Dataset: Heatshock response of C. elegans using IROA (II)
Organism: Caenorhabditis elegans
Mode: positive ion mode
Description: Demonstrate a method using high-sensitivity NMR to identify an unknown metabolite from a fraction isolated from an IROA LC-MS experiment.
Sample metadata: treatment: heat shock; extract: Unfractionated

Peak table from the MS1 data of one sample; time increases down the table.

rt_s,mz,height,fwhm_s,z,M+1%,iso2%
460,155.1067,5.1e6,4,1,10,-
460,187.1330,1.7e6,3,-,-,-
464,110.5217,2.7e6,2,-,-,-
464,275.1390,1.7e6,3,-,-,-
464,437.2053,2.3e6,3,-,-,-
465,419.1449,5.2e6,3,-,-,-
465,420.1483,5.1e6,3,-,-,-
465,438.2087,3.1e6,3,-,-,-
465,282.0972,3.0e6,3,-,-,-
465,110.5217,2.7e6,2,-,-,-
465,421.1517,2.6e6,3,1,38,9
465,188.1646,2.3e6,3,1,11,-
465,439.2121,2.2e6,3,-,-,-
465,294.1375,1.7e6,3,-,-,-
465,120.0445,6.0e6,3,-,-,-
465,127.0679,5.2e6,4,-,-,-
465,121.0478,2.3e6,3,-,-,-
465,136.0217,2.2e6,14,1,9,-
465,126.0646,2.1e6,4,-,-,-
465,283.1006,2.0e6,3,1,31,-
465,399.2068,5.4e6,3,-,-,-
465,400.2101,4.0e6,3,-,-,-
465,398.2034,4.0e6,3,-,-,-
465,145.0785,3.9e6,3,-,-,-
465,138.0550,3.6e6,4,-,-,-
465,245.1020,3.4e6,3,-,-,-
465,404.1317,2.6e6,3,-,-,-
465,384.1563,2.5e6,3,1,29,-
465,405.1350,2.5e6,3,-,-,-
465,397.2000,2.4e6,3,-,-,-
465,421.1886,2.4e6,3,-,-,-
465,256.1388,2.3e6,3,-,-,-
465,246.1053,1.9e6,3,1,26,-
465,420.1853,1.7e6,3,-,-,-
465,144.0752,1.6e6,3,-,-,-
466,382.1497,6.0e6,3,-,-,-
466,383.1530,5.6e6,3,-,-,-
466,255.1355,2.4e6,3,-,-,-
466,280.2271,2.6e6,3,1,19,-
467,219.1743,8.2e6,3,1,17,-
467,109.1013,1.7e6,7,1,10,-
467,198.1853,7.8e6,3,1,13,-
467,181.1588,4.6e6,3,1,13,-
467,199.1693,4.5e6,3,1,13,-
467,163.1482,2.2e6,3,1,11,-
468,151.1118,2.1e6,21,-,-,-
469,211.1694,2.2e6,10,-,-,-
469,227.1278,1.9e6,4,1,14,-
470,214.1802,4.8e6,3,-,-,-
472,288.1543,2.4e6,3,-,-,-
472,274.1074,2.2e6,3,-,-,-
472,275.1107,1.7e6,3,1,31,-
472,289.1577,1.7e6,3,-,-,-
472,157.1224,3.6e6,3,1,11,-
472,139.1118,2.2e6,4,1,10,-
472,287.1510,1.6e6,3,-,-,-
474,219.1744,2.6e6,4,-,-,-
474,258.1701,1.6e6,6,1,14,-
474,195.1147,4.2e6,4,1,9,-
474,236.1621,1.8e6,3,1,13,-
474,211.1330,2.2e6,9,1,14,-
476,213.1486,1.8e6,11,1,13,-
477,212.1646,3.2e6,4,-,-,-
477,110.5218,2.7e6,4,-,-,-
477,115.0867,2.8e6,3,-,-,-
478,171.1380,2.6e6,5,-,-,-
478,333.2536,1.8e6,3,1,20,-
478,155.1067,4.6e6,7,-,-,-
479,190.1518,2.4e6,3,-,-,-
479,141.1275,1.9e6,5,1,11,-
480,258.2065,7.5e6,3,1,16,-
480,116.1247,1.7e7,3,-,-,-
480,194.1565,1.4e7,3,-,-,-
480,178.1526,1.3e7,3,-,-,-
480,177.1493,1.2e7,3,-,-,-
480,334.2225,1.1e7,3,-,-,-
480,110.1046,1.0e7,3,-,-,-
480,170.1258,1.0e7,3,1,20,5
480,115.1214,9.9e6,3,-,-,-
480,335.2260,8.1e6,3,1,37,10
480,176.1459,8.1e6,3,-,-,-
480,352.2214,7.5e6,4,-,-,-
480,353.2247,7.4e6,4,-,-,-
480,193.1532,6.1e6,3,-,-,-
480,348.2695,5.9e6,3,-,-,-
480,347.2661,5.8e6,3,-,-,-
480,317.1960,5.5e6,3,-,-,-
480,346.2628,4.6e6,3,-,-,-
480,354.2281,4.4e6,4,-,-,-
480,280.1884,4.2e6,3,1,16,-
480,114.1181,3.9e6,3,-,-,-
480,349.2727,3.8e6,3,-,-,-
480,350.2148,3.6e6,4,-,-,-
480,137.0962,3.6e6,4,-,-,-
480,175.1426,3.3e6,3,-,-,-
480,331.2429,3.0e6,3,-,-,-
480,345.2594,2.8e6,3,-,-,-
480,329.2363,2.1e6,3,-,-,-
480,349.2114,2.1e6,4,-,-,-
480,332.2461,1.8e6,3,-,-,-
480,184.9857,1.7e6,192,-,-,-
480,145.1230,1.7e6,3,-,-,-
481,188.1363,1.8e7,3,1,20,3
481,339.1779,1.5e7,4,-,-,-
481,340.1813,1.1e7,4,1,35,8
481,351.2181,5.9e6,4,-,-,-
481,318.1993,4.2e6,3,-,-,-
481,330.2395,3.2e6,3,-,-,-
481,111.1080,2.0e6,3,-,-,-
481,192.1498,1.9e6,3,-,-,-
481,146.1264,1.7e6,3,-,-,-
482,110.5218,2.9e6,10,-,-,-
483,83.0605,1.7e7,3,-,-,-
483,183.1017,5.5e6,3,1,11,-
483,229.1435,3.3e6,3,1,12,-
483,263.1255,2.3e6,3,1,14,-
484,251.1254,1.8e6,3,1,13,-
485,183.9888,1.7e6,8,-,-,-
486,111.0805,1.6e6,4,-,-,-
487,223.1692,3.3e6,4,1,16,-
488,144.1384,2.6e6,4,1,9,-
488,334.2376,2.6e6,3,-,-,-
489,110.5218,2.8e6,2,-,-,-
490,264.2323,1.4e7,3,1,18,2
490,219.1744,5.1e6,4,1,17,-
490,110.5218,2.6e6,3,-,-,-
490,211.1330,2.1e6,4,-,-,-
493,169.1223,2.8e6,4,-,-,-
493,256.1906,1.8e6,3,1,16,-
494,139.0754,6.2e6,7,1,10,-
495,198.1853,3.4e6,3,1,12,-
495,282.1465,2.8e6,3,1,16,-
495,208.1696,2.2e6,3,1,15,-
495,339.1364,2.2e6,3,1,15,10
495,289.2484,2.0e6,3,1,16,-
495,245.1749,2.0e6,3,1,13,-
495,182.5992,1.8e6,3,-,-,-
495,180.1746,1.8e6,3,-,-,-
495,224.0118,1.6e6,143,-,-,-
495,111.0392,4.4e6,22,-,-,-
495,110.5218,3.0e6,3,-,-,-
495,171.1380,2.9e6,3,-,-,-
495,139.1118,2.0e6,9,-,-,-
495,180.1683,1.7e6,3,-,-,-
495,189.1486,1.7e6,3,-,-,-
496,130.5334,1.7e6,183,-,-,-
497,213.1486,7.1e6,7,1,14,-
497,230.1751,6.5e6,6,1,13,-
497,195.1381,4.9e6,7,1,14,-
498,261.1490,1.8e6,3,-,-,-
499,250.1121,1.8e6,3,-,-,-
500,185.1537,2.3e6,4,1,19,-
500,270.9633,2.0e6,3,-,-,-
500,268.9663,1.9e6,4,-,-,-
501,573.2867,2.5e6,3,-,-,-
501,572.2834,2.3e6,3,-,-,-
501,238.2164,1.7e6,4,-,-,-
501,574.2901,1.6e6,3,1,39,12
501,163.0391,1.7e6,4,1,12,-
502,252.2434,6.1e6,3,1,15,-
503,254.1726,2.4e6,12,-,-,-
503,197.1537,7.1e6,11,1,13,-
503,252.1360,2.5e6,9,1,13,9
504,161.1325,2.3e6,11,-,-,-
504,179.1431,4.6e6,11,-,-,-
504,261.1098,3.2e6,3,1,14,-
505,252.1934,1.8e6,3,1,12,-
505,230.2115,9.2e6,3,1,12,-
505,213.1478,4.9e6,4,1,14,-
505,215.1643,4.7e6,11,-,-,-
505,228.2323,1.9e6,4,1,16,-
506,230.1752,2.0e6,5,1,13,-
506,211.1330,3.3e6,3,1,13,-
507,201.1486,1.6e6,3,-,-,-
507,191.1642,6.8e6,3,1,11,-
508,122.0511,4.7e6,2,-,-,-
508,161.1096,1.1e7,3,-,-,-
508,156.0929,1.0e7,3,1,17,4
508,160.1063,2.1e6,3,-,-,-
509,89.5067,4.4e6,30,-,-,-
509,208.0395,2.9e6,144,-,-,-
510,270.2064,2.1e6,3,1,19,-
510,125.0613,9.9e6,4,-,-,-
510,122.0512,9.8e6,3,-,-,-
510,157.0875,4.7e6,3,-,-,-
510,131.5336,2.1e6,223,-,-,-
510,167.0129,1.9e7,190,-,-,-
510,244.2272,4.9e6,5,1,14,-
510,118.1227,4.6e6,192,-,-,-
510,81.5205,4.0e6,37,-,-,-
510,110.5218,2.8e6,17,-,-,-
510,124.0580,2.0e6,3,-,-,-
510,123.0545,1.9e6,4,-,-,-
511,102.5356,3.0e6,257,-,-,-
511,427.2669,1.7e6,3,1,23,-
511,88.0757,8.2e6,192,-,-,-
511,109.5217,1.8e6,193,-,-,-
511,123.0488,1.8e6,187,-,-,-
515,609.2869,3.9e6,3,-,-,-
515,274.2165,3.0e6,3,-,-,-
